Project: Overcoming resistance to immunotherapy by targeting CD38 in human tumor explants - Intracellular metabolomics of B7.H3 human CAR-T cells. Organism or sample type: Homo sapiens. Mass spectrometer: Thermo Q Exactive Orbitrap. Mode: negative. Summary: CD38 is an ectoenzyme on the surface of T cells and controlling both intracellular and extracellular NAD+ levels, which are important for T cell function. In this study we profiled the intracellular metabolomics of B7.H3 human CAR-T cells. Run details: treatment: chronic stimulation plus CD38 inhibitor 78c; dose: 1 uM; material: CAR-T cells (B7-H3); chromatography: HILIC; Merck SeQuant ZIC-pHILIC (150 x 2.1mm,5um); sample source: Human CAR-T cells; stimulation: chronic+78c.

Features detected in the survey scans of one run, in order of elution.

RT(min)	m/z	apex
1.76	311.132	3.0e5
1.76	241.084	2.9e5
1.76	323.168	2.8e5
1.76	205.072	2.6e5
1.76	339.163	2.6e5
1.76	123.020	2.5e5
1.76	253.217	2.5e5
1.76	174.067	2.5e5
1.76	138.030	2.5e5
1.76	255.099	2.3e5
1.76	230.104	2.3e5
1.76	183.067	2.3e5
1.76	139.051	2.3e5
1.76	217.072	2.3e5
1.76	200.057	2.2e5
1.76	180.077	2.1e5
1.76	177.041	2.0e5
1.76	188.057	2.0e5
1.76	196.062	1.9e5
1.76	161.083	1.9e5
1.76	185.046	1.6e5
1.76	139.014	1.6e5
1.78	309.152	7.5e5
1.78	295.137	7.1e5
1.78	297.243	4.8e5
1.78	280.951	4.2e5
1.78	248.079	4.0e5
1.78	281.142	3.8e5
1.78	249.152	3.7e5
1.78	277.144	3.4e5
1.78	269.121	2.4e5
1.78	205.159	2.3e5
1.78	355.167	2.1e5
1.78	241.216	2.0e5
1.78	133.065	1.9e5
1.78	295.227	1.7e5
1.80	223.028	1.1e6
1.80	227.201	6.7e5
1.80	269.211	6.3e5
1.80	327.163	4.9e5
1.80	385.178	4.8e5
1.80	471.117	4.4e5
1.80	313.147	3.4e5
1.80	485.133	3.4e5
1.80	240.058	3.0e5
1.80	269.085	2.7e5
1.80	283.101	1.8e5
1.80	283.191	1.7e5
1.80	269.130	1.7e5
1.82	225.071	2.4e5
1.84	216.123	1.6e6
1.84	304.064	5.4e5
1.84	255.069	4.0e5
1.84	236.096	2.1e5
1.84	267.105	1.9e5
1.86	257.175	6.4e5
1.86	199.170	4.4e5
1.86	271.227	2.7e5
1.86	269.139	1.8e5
1.90	222.040	6.5e5
1.90	241.053	5.4e5
1.90	367.064	3.2e5
1.90	261.058	1.9e5
1.91	185.154	6.0e5
1.91	201.066	1.8e5
1.93	433.030	2.2e5
1.95	209.094	3.2e5
1.95	299.114	2.8e5
1.95	329.125	1.9e5
1.97	149.009	1.2e6
1.97	166.040	1.2e6
1.97	498.288	4.8e5
1.97	155.107	2.3e5
1.99	227.038	7.6e5
1.99	201.113	3.9e5
1.99	281.059	2.3e5
2.01	507.055	8.0e5
2.01	667.190	4.2e5
2.01	177.092	2.3e5
2.01	417.073	2.3e5
2.01	255.014	1.9e5
2.01	355.073	1.7e5
2.05	243.088	8.6e5
2.05	249.087	5.2e5
2.05	403.019	2.8e5
2.07	175.087	1.9e5
2.09	341.280	4.6e5
2.09	307.112	4.0e5
2.11	219.077	7.5e5
2.11	141.092	4.2e5
2.11	317.041	3.6e5
2.11	209.045	2.1e5
2.13	95.980	9.2e5
2.13	189.066	5.2e5
2.13	448.306	3.6e5
2.13	180.030	2.0e5
2.15	213.022	1.2e6
2.15	187.007	6.7e5
2.15	209.009	2.4e5
2.15	249.160	1.9e5
2.15	289.046	1.6e5
2.17	301.120	1.2e6
2.17	149.072	1.1e6
2.17	181.061	8.2e5
2.17	171.102	7.7e5
2.17	228.160	3.7e5
2.17	207.077	3.3e5
2.17	301.130	2.9e5
2.17	159.084	2.1e5
2.17	419.120	1.6e5
2.19	477.117	1.4e6
2.19	421.092	7.3e5
2.19	255.088	7.1e5
2.19	204.077	5.5e5
2.19	175.024	4.9e5
2.19	221.154	4.8e5
2.19	127.076	4.0e5
2.19	267.061	3.6e5
2.19	246.088	3.5e5
2.19	322.056	3.4e5
2.19	403.125	3.3e5
2.19	258.088	3.2e5
2.19	320.089	3.0e5
2.19	258.119	2.7e5
2.19	164.059	2.7e5
2.19	183.102	2.3e5
2.19	326.987	2.1e5
2.19	248.103	2.0e5
2.19	217.061	1.9e5
2.19	79.957	1.7e5
2.19	247.072	1.7e5
2.21	177.078	1.6e6
2.21	184.062	1.6e6
2.21	216.088	1.6e6
2.21	172.062	1.6e6
2.21	187.062	1.5e6
2.21	144.056	1.4e6
2.21	179.057	1.4e6
2.21	201.078	1.4e6
2.21	214.073	1.4e6
2.21	160.062	1.3e6
2.21	146.072	1.3e6
2.21	298.942	1.3e6
2.21	228.088	1.3e6
2.21	108.020	1.2e6
2.21	185.083	1.2e6
2.21	161.046	1.2e6
2.21	91.030	1.1e6
2.21	212.094	1.1e6
2.21	124.051	1.1e6
2.21	203.093	1.1e6
2.21	210.078	1.1e6
2.21	119.025	1.1e6
2.21	237.088	1.1e6
2.21	149.046	1.1e6
2.21	160.051	1.0e6
2.21	158.047	1.0e6
2.21	138.067	1.0e6
2.21	174.067	9.9e5
2.21	82.041	9.8e5
2.21	173.046	9.4e5
2.21	255.099	8.9e5
2.21	183.067	8.6e5
2.21	164.082	8.6e5
2.21	217.072	8.1e5
2.21	166.062	7.9e5
2.21	83.025	7.7e5
2.21	215.093	7.6e5
2.21	230.104	7.6e5
2.21	196.062	7.4e5
2.21	134.072	7.3e5
2.21	178.062	7.3e5
2.21	214.109	7.1e5
2.21	146.036	7.0e5
2.21	241.084	6.9e5
2.21	176.082	6.6e5
2.21	242.104	6.5e5
2.21	92.025	6.5e5
2.21	321.072	6.5e5
2.21	211.073	6.5e5
2.21	95.025	6.3e5
2.21	139.051	6.2e5
2.21	158.036	6.1e5
2.21	116.025	6.1e5
2.21	223.073	6.1e5
2.21	200.057	6.0e5
2.21	81.046	5.7e5
2.21	152.046	5.6e5
2.21	245.104	5.5e5
2.21	164.046	5.5e5
2.21	240.088	5.4e5
2.21	264.099	5.4e5
2.21	97.040	5.4e5
2.21	274.082	5.2e5
2.21	224.093	5.1e5
2.21	185.027	5.1e5
2.21	277.082	5.1e5
2.21	199.062	5.1e5
2.21	188.082	4.9e5
2.21	110.036	4.8e5
